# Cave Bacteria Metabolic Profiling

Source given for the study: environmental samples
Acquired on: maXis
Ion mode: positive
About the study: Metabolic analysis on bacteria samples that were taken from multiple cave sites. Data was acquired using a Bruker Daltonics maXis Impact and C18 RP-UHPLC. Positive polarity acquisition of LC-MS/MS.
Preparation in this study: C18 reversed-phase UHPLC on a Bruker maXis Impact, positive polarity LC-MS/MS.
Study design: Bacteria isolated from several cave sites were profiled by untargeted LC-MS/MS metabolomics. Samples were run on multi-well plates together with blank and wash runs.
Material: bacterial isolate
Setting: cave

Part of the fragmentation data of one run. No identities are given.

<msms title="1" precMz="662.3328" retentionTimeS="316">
<masses>574.3136 573.3116 545.2760 526.2690 485.7421 485.2399 476.2534 461.2334 429.2180 397.1658 395.2269 380.1692 377.2127 363.1749 342.1855 341.1841 339.1925 296.1564 278.1470 269.1078 266.1276 249.0999 245.1291 244.1292 235.1199 227.0986 226.1165 207.1229 195.1136 167.1185 147.0771 130.0535 127.0578 126.0547 120.0809 110.0727</masses>
<heights>10 10 11 17 12 20 10 11 12 24 17 11 13 31 26 58 9 16 22 26 11 10 15 100 21 13 12 12 19 9 24 13 10 17 25 26</heights>
</msms>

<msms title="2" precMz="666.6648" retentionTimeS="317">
<masses>640.8199 619.3115 601.9703 549.1448 545.3228 504.0102 493.7425 430.2285 429.2148 416.2025 395.2302 388.6754 388.1730 377.2175 342.1832 341.1821 300.1595 296.1595 285.0963 278.1516 268.1676 266.1236 249.1022 244.1279 230.1199 227.1039 226.1164 222.8991 211.1445 183.1530 172.1189 148.0758 147.0769 130.0587 129.0993 116.0715</masses>
<heights>16 17 13 13 15 15 17 14 13 13 28 31 21 16 17 100 15 21 17 31 19 16 18 86 13 30 15 14 17 22 13 15 17 14 14 14</heights>
</msms>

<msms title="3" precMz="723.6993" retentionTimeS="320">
<masses>682.8554 674.3476 673.3403 632.8319 624.3142 539.6292 533.7658 528.2897 527.2833 526.2678 485.2399 471.2298 430.2290 410.2043 397.1671 395.2245 385.6987 380.1720 363.1777 324.1766 323.1720 305.1628 279.1566 278.1501 269.1070 249.1011 227.1223 226.1199 212.1419 205.1189 198.1230 195.1125 183.1506 159.1124 120.0808 110.0704</masses>
<heights>26 26 32 30 27 23 36 23 100 21 31 21 37 41 27 31 25 28 46 22 41 20 26 52 52 28 36 64 31 56 39 45 21 36 28 23</heights>
</msms>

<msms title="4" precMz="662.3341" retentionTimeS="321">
<masses>631.2843 628.3059 623.8133 534.2560 485.7364 485.2461 428.6980 398.1644 397.1661 395.2274 391.1718 380.6747 380.1699 377.2197 363.1743 359.1427 342.1865 341.1833 324.6537 323.2062 296.1617 279.1497 278.1533 269.1104 268.1645 266.1239 252.0896 245.1347 244.1303 236.1228 235.1197 147.0773 130.0876 129.1054 120.0821 110.0697</masses>
<heights>19 12 18 13 10 27 16 10 22 17 11 11 22 15 13 11 32 66 11 15 16 13 26 15 15 17 17 19 100 14 17 29 11 11 27 14</heights>
</msms>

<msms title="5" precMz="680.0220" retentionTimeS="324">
<masses>674.3354 628.2933 573.3146 568.2849 558.7956 558.2872 527.2828 419.7213 363.1750 353.1832 326.2033 325.1337 323.2099 323.1747 315.1569 296.1632 295.1795 294.1724 280.1686 278.1473 266.1297 235.1207 231.1183 227.1399 215.1308 213.1426 211.1459 205.1188 195.1122 187.1060 183.1491 169.1327 167.1181 120.0820 110.0700 101.0736</masses>
<heights>25 26 39 25 31 29 62 54 42 29 31 30 26 100 32 39 29 30 29 38 31 30 28 36 25 27 26 46 39 30 38 30 26 48 44 37</heights>
</msms>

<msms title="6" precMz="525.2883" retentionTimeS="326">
<masses>525.2901 480.2450 468.2756 449.2156 447.7758 389.2528 376.1870 364.1782 336.9980 309.2547 289.1701 289.1306 280.1377 269.1039 262.1354 253.0211 247.0428 230.9425 189.0970 188.0488 184.1090 183.1574 183.1150 181.0737 157.1390 156.1091 156.0728 155.0925 153.0175 132.1005 129.1045 127.0929 112.0879 110.0706 96.0825 85.0475</masses>
<heights>100 10 13 9 8 9 14 8 10 8 8 13 9 9 8 8 10 9 8 9 9 8 9 9 8 9 15 13 8 8 28 8 9 9 8 8</heights>
</msms>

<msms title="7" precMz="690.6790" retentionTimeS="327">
<masses>682.8417 673.3452 633.8112 624.8232 624.3028 526.2659 485.7440 485.2518 451.2786 429.2124 428.2173 397.1674 380.1701 378.2180 377.2188 367.2412 363.1873 331.1646 323.1723 316.1483 313.1580 296.1636 278.1541 269.1079 226.1213 216.0991 195.1136 184.1523 147.0767 129.1020 126.0545 121.0862 120.0830 110.0711 101.0727 98.0629</masses>
<heights>25 53 23 32 26 28 31 26 27 35 100 35 27 22 25 33 29 93 50 24 34 24 44 59 67 34 28 27 23 33 23 24 42 35 34 24</heights>
</msms>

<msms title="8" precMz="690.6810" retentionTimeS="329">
<masses>632.8232 624.3171 526.2785 485.2410 471.2404 429.2143 428.2132 397.1690 395.2295 381.1762 380.6838 380.1697 379.1561 377.2252 363.1764 348.2093 332.1592 331.1622 323.2080 323.1766 314.1394 296.1581 278.1551 276.1742 269.1093 252.1405 230.1220 229.1642 226.1217 217.0873 213.1465 212.1461 198.1244 196.1153 120.0818 104.0543</masses>
<heights>19 22 19 17 24 38 100 29 20 29 28 36 18 24 27 17 17 51 20 23 27 21 20 17 35 18 19 19 48 22 22 22 18 17 45 38</heights>
</msms>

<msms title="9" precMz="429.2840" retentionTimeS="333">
<masses>429.2838 391.2471 388.2456 387.2397 385.2701 384.3459 341.3723 337.1764 292.8625 292.0738 280.1195 272.2135 257.0024 253.1641 231.1536 230.1363 227.1396 221.0366 211.1475 209.1117 200.1297 198.1325 195.0361 188.1504 184.9917 183.0072 175.1103 158.0846 155.0947 145.0631 140.0672 133.0626 129.1043 123.0513 113.0029 107.0588</masses>
<heights>100 4 5 11 4 4 4 5 4 4 4 4 4 4 4 4 4 4 4 4 4 4 4 4 4 4 8 7 4 4 7 4 7 4 4 4</heights>
</msms>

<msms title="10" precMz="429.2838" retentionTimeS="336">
<masses>429.2809 402.1379 387.2445 387.2033 380.1858 367.1387 359.1984 341.1185 331.2260 328.8799 322.0555 314.9251 293.0526 280.1611 280.0913 243.1119 243.0654 235.7668 217.1274 201.1200 183.1091 172.0981 169.1692 138.0627 136.0776 133.8376 133.0654 126.0950 112.9943 110.0704 106.0716 105.0716 101.1111 96.0861 86.0972 84.0821</masses>
<heights>100 7 16 8 7 8 7 7 8 6 7 6 7 8 6 8 7 8 10 8 11 6 8 9 9 7 12 7 7 11 9 8 7 8 7 7</heights>
</msms>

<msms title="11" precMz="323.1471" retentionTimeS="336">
<masses>323.1473 314.1813 293.0765 283.0968 281.0796 251.1202 251.0701 244.0302 241.0860 233.1142 232.1215 224.1801 223.7963 215.9620 215.0894 214.1343 212.9433 203.0562 186.9242 182.0616 174.9576 166.8965 158.1619 152.0842 143.9971 143.0540 136.0776 130.0905 129.1055 123.1195 111.0858 110.0680 109.1004 109.0692 95.1007 84.0814</masses>
<heights>100 12 11 11 10 26 9 11 9 11 15 10 9 13 16 9 9 9 11 10 9 12 11 12 11 10 10 14 17 13 10 20 11 10 13 13</heights>
</msms>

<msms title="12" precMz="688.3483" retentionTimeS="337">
<masses>673.3423 632.8132 624.3126 461.1961 460.1993 428.2156 410.2085 380.6729 380.2412 380.1649 364.1473 363.1443 336.1539 335.1509 331.1609 326.2063 323.1695 315.1607 279.0815 269.1073 269.0712 268.0709 266.1264 252.1769 250.0617 244.1330 229.1571 226.1205 211.1449 195.1109 183.1485 155.0840 129.1039 120.0781 116.0711 104.0535</masses>
<heights>18 12 17 17 32 46 15 20 13 15 38 70 18 91 17 33 27 17 14 43 14 31 12 15 21 12 12 15 59 13 100 15 15 15 18 16</heights>
</msms>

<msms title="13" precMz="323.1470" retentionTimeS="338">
<masses>323.1466 321.1689 314.9254 308.0807 305.0284 304.1750 299.0863 288.1631 279.1118 251.1249 238.1384 238.1139 225.1126 216.0352 180.0850 176.9405 174.1278 163.0331 157.0864 156.0740 153.0172 152.1112 151.1199 151.0418 148.0567 140.0647 136.1148 134.0701 132.9676 130.0725 116.0705 110.0721 100.9953 85.0492 84.9612 84.0858</masses>
<heights>100 7 7 7 7 7 7 9 7 14 7 9 7 7 7 7 7 8 7 7 8 10 7 7 7 7 7 7 7 7 7 7 7 9 7 9</heights>
</msms>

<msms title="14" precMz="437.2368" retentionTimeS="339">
<masses>437.2365 435.2219 379.2576 334.2261 296.0927 285.1132 280.1281 271.1845 271.1049 263.1077 246.1465 244.9130 237.0201 235.1337 227.1164 224.0583 216.1433 213.1235 213.0914 213.0682 212.0886 203.1895 199.1101 181.1001 177.0383 171.1113 170.0754 168.0800 165.1396 149.0354 123.0556 121.0681 116.0684 112.0834 110.0993 79.0541</masses>
<heights>100 11 9 9 9 9 9 9 8 8 9 8 9 10 9 8 8 10 8 9 9 8 9 8 8 14 10 11 8 12 8 9 16 9 8 8</heights>
</msms>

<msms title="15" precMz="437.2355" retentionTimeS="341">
<masses>437.2357 376.2595 329.8217 326.6657 304.1507 290.1841 289.1289 287.1379 278.1089 276.2127 276.1631 271.1158 268.1085 256.0652 247.1705 235.1183 231.0538 223.1398 221.0999 216.1374 214.1286 209.1211 195.0916 176.1191 173.0122 169.0762 151.0784 140.0694 137.0836 135.1194 133.0685 130.0679 112.1150 110.0714 95.0522 84.0858</masses>
<heights>100 10 8 8 8 15 9 8 10 10 9 9 9 11 9 9 8 8 9 9 10 9 8 9 10 8 8 8 9 8 8 9 8 12 8 10</heights>
</msms>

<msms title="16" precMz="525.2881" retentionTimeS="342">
<masses>525.2889 490.6855 481.3075 436.6686 425.1973 420.2439 416.1301 402.6927 378.1707 374.1996 361.6707 361.1492 344.2098 331.1573 321.1113 302.1469 301.1043 283.1406 267.0984 246.0284 245.0936 235.1510 225.0890 220.0300 215.1376 210.1285 195.0833 187.0359 186.1317 184.1240 181.1056 139.9830 115.0875 110.0812 99.0431 84.0822</masses>
<heights>100 8 7 8 7 8 7 7 7 9 9 7 7 10 7 7 7 7 7 17 7 7 7 7 8 8 7 8 8 8 7 7 7 9 7 12</heights>
</msms>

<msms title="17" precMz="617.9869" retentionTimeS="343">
<masses>607.8285 574.3074 573.3156 559.3090 558.2958 557.3239 545.3220 526.2742 468.2379 419.7200 415.1976 405.7317 363.1775 342.1837 341.1841 315.1618 296.1624 278.1524 266.1262 252.1391 249.1008 248.1213 245.1344 244.1287 236.1183 235.1207 213.1266 211.1414 208.1078 195.1108 167.1175 166.0631 155.0900 147.0769 130.0521 120.0813</masses>
<heights>22 10 22 13 10 11 11 12 11 19 11 13 21 18 74 12 27 27 43 15 12 11 14 100 19 15 11 11 11 15 14 11 22 32 16 39</heights>
</msms>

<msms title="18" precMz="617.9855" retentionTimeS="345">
<masses>558.2922 540.0104 475.2553 468.2452 459.2347 420.2178 419.7171 395.2283 368.2738 364.1802 363.1807 349.2233 342.1802 341.1823 315.1452 296.1585 278.1506 268.1643 266.1265 252.1648 252.1371 249.0964 245.1325 244.1295 235.1193 212.1443 207.1223 195.1144 183.1503 181.1003 167.1127 155.0893 147.0751 136.0821 120.0803 110.0706</masses>
<heights>18 22 16 23 15 22 19 25 16 15 34 18 17 100 34 23 33 15 59 17 20 19 27 90 32 15 16 20 21 27 19 31 39 18 41 25</heights>
</msms>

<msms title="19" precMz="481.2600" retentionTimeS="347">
<masses>481.2618 436.0031 430.8880 391.2421 377.0804 329.0705 315.9556 296.1331 286.7301 270.1276 264.0818 260.0433 255.0350 254.1026 252.1450 252.1032 251.9935 245.1334 231.1099 231.0352 229.0627 208.1263 205.1460 184.1541 184.1005 178.0710 175.1203 173.1311 132.1012 131.0693 129.1009 129.0667 128.9434 115.0893 102.0626 90.8951</masses>
<heights>100 8 9 8 8 9 9 8 9 8 9 9 9 14 10 9 9 10 8 8 9 8 8 8 8 8 8 8 8 9 12 9 10 11 8 9</heights>
</msms>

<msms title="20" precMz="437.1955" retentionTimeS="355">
<masses>437.1938 405.3135 378.2246 361.2585 323.9706 317.1446 304.1227 303.1184 301.1386 287.1482 273.1915 262.8627 256.1160 247.0923 235.1661 221.0660 215.0893 213.0507 212.1262 212.0911 207.0286 199.1241 186.0611 157.1063 152.1431 140.0647 139.0409 136.0893 135.0801 131.0708 130.0850 129.1011 127.0881 116.1133 110.9771 110.0708</masses>
<heights>100 2 3 2 3 2 4 6 3 3 3 3 3 2 3 3 3 3 3 12 3 2 2 3 3 5 3 2 3 3 4 3 2 3 4 4</heights>
</msms>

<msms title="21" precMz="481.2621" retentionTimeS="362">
<masses>481.2624 456.2903 456.2606 432.1644 369.1023 323.0622 319.0481 301.0900 300.3627 268.1289 263.1476 256.2971 256.1571 255.1181 254.0992 229.1610 209.7644 209.1631 189.1238 172.0966 166.0603 165.0909 160.0599 158.0884 157.1338 151.8048 145.9885 137.0648 132.1024 131.0672 130.0768 130.0564 120.0824 110.9728 109.0671 87.0460</masses>
<heights>100 6 7 7 8 6 8 7 7 8 7 6 6 7 8 6 8 8 8 16 8 6 6 10 7 9 7 7 7 6 6 7 7 6 7 6</heights>
</msms>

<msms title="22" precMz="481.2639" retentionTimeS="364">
<masses>481.2621 446.2111 426.7680 412.8596 400.7916 389.0674 369.1978 361.9422 349.1912 342.8277 335.8194 323.0515 298.0349 296.1676 288.1661 282.1376 282.0641 281.1435 278.1816 270.9878 254.0993 253.9762 253.1057 241.0736 238.1259 207.1212 199.1157 186.1127 178.0927 172.0973 167.1276 165.0756 156.0466 120.0775 84.0839 83.8689</masses>
<heights>100 7 10 8 9 7 7 8 8 9 7 8 8 7 7 7 7 7 8 7 7 8 11 7 7 10 7 15 9 14 9 8 7 12 8 8</heights>
</msms>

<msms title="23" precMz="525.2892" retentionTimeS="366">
<masses>525.2896 470.2641 405.7179 394.2628 354.1457 351.0104 350.1613 338.0564 333.6957 319.0307 308.1400 291.1944 281.0071 280.1472 277.2643 269.0218 259.0927 254.0869 244.1266 244.0831 243.1431 241.0708 222.0099 218.0441 215.0546 213.0653 187.1201 187.0005 183.1486 181.0642 152.1456 136.0731 129.1002 114.0555 110.0727 98.0603</masses>
<heights>100 8 8 9 9 8 9 7 8 8 12 8 8 13 8 9 8 8 8 8 7 9 10 8 7 8 7 10 8 8 8 8 13 8 8 7</heights>
</msms>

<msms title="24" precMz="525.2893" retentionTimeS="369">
<masses>525.2889 522.5916 490.2975 487.4846 471.6874 461.0543 450.7028 445.2287 443.1470 427.0597 413.1101 399.8889 398.1140 393.6882 383.2200 369.8284 367.0888 307.0451 285.0986 276.9166 274.1318 262.9496 249.7490 246.0060 229.1509 225.0351 197.1318 185.2322 183.0338 181.0465 159.0882 136.0815 130.1268 120.0771 116.0726 90.9824</masses>
<heights>100 8 8 10 7 7 8 8 8 9 8 8 8 8 8 8 7 7 8 8 9 9 8 8 8 8 8 8 8 8 11 9 7 8 8 11</heights>
</msms>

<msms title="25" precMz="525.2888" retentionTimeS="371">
<masses>525.2898 523.7874 457.7269 414.2536 389.1459 368.8352 359.1306 342.1914 315.6876 315.1163 305.0872 286.0678 282.0008 263.9885 261.0448 256.0968 244.1284 241.1416 214.9233 173.9887 172.0971 166.0783 165.8760 156.9518 155.9674 150.9977 149.0669 146.9026 142.1022 129.1020 124.0476 109.0630 107.0813 98.0957 94.9341 84.0821</masses>
<heights>100 9 9 9 10 9 9 9 9 9 10 9 9 9 9 12 10 10 9 8 9 9 9 8 8 9 9 8 10 9 9 9 8 9 8 10</heights>
</msms>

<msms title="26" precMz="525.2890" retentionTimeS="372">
<masses>525.2906 517.3160 516.2451 499.2117 483.2590 471.4591 398.1105 397.8963 381.6732 366.0920 357.3927 338.1038 337.1601 337.1038 306.1630 297.1506 287.9810 278.1554 255.0182 253.1156 243.1214 242.0533 224.1059 218.0207 212.1726 212.0879 209.1001 202.1001 176.0743 175.1103 172.0996 164.9328 148.0556 105.0587 84.0567 62.0589</masses>
<heights>100 14 11 11 10 13 11 11 10 11 11 20 11 25 11 11 12 13 10 10 11 12 14 10 11 13 10 10 18 10 18 10 13 14 14 11</heights>
</msms>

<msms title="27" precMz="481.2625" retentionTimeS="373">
<masses>481.2635 473.2087 438.1403 437.1713 381.1453 367.2072 339.1100 336.0822 335.1499 308.1610 303.0840 299.0623 297.1655 296.1714 296.1201 281.1172 254.1100 250.0321 249.1145 235.9350 235.1294 232.0914 217.0210 215.1829 198.0289 191.1222 186.1154 157.0267 148.0089 143.1160 136.9766 120.0576 117.0750 116.0320 111.9825 98.9877</masses>
<heights>100 8 7 7 8 7 7 8 7 8 7 7 7 8 8 8 7 7 7 7 7 7 7 7 7 7 7 9 10 8 7 9 8 7 7 8</heights>
</msms>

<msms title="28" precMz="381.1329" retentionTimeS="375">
<masses>381.1327 379.2604 331.2168 319.0500 314.1710 297.0452 281.1471 275.1566 274.0761 271.0688 263.1335 251.2096 244.1297 241.1286 226.1340 220.8976 215.0306 213.0189 205.1949 197.1431 183.0717 179.1397 149.0597 147.0835 144.8452 143.0684 143.0042 135.1146 133.0699 130.0855 129.1025 119.0838 111.0777 110.9729 110.0743 86.1010</masses>
<heights>100 9 11 8 8 8 7 8 7 11 7 7 10 7 7 9 8 8 7 8 8 7 8 8 7 7 16 7 8 8 11 8 8 8 13 11</heights>
</msms>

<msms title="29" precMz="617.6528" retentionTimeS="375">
<masses>573.3204 559.7963 555.3630 545.3015 542.4720 498.2660 455.9837 449.2105 424.7218 419.7263 367.2381 363.1775 355.7073 349.6970 345.1434 341.1783 340.6625 315.1608 314.6569 296.1607 279.1463 278.1444 271.1288 266.1262 258.1561 249.1009 245.1327 244.1307 235.1204 208.1297 195.1189 183.1503 155.0929 120.0803 110.0714 102.0588</masses>
<heights>17 15 17 22 15 17 16 14 15 27 18 25 15 18 14 100 16 20 19 26 22 21 17 31 14 25 19 80 17 14 20 34 24 33 27 17</heights>
</msms>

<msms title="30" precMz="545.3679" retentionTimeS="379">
<masses>545.3666 543.3661 533.6607 503.3099 395.6632 395.0150 393.1091 385.1608 357.1974 354.1832 353.1646 352.2368 343.1275 335.1531 328.1525 323.1672 317.1418 311.1368 285.1409 262.0867 246.1684 214.1519 200.1578 194.0767 191.1249 186.9951 186.1127 182.9910 175.1155 172.1084 170.1092 166.0657 139.0597 137.0557 109.0610 102.0528</masses>
<heights>100 4 4 7 4 4 4 4 4 4 11 4 7 9 4 7 5 4 4 4 4 4 4 4 6 4 5 4 5 10 4 5 4 5 4 4</heights>
</msms>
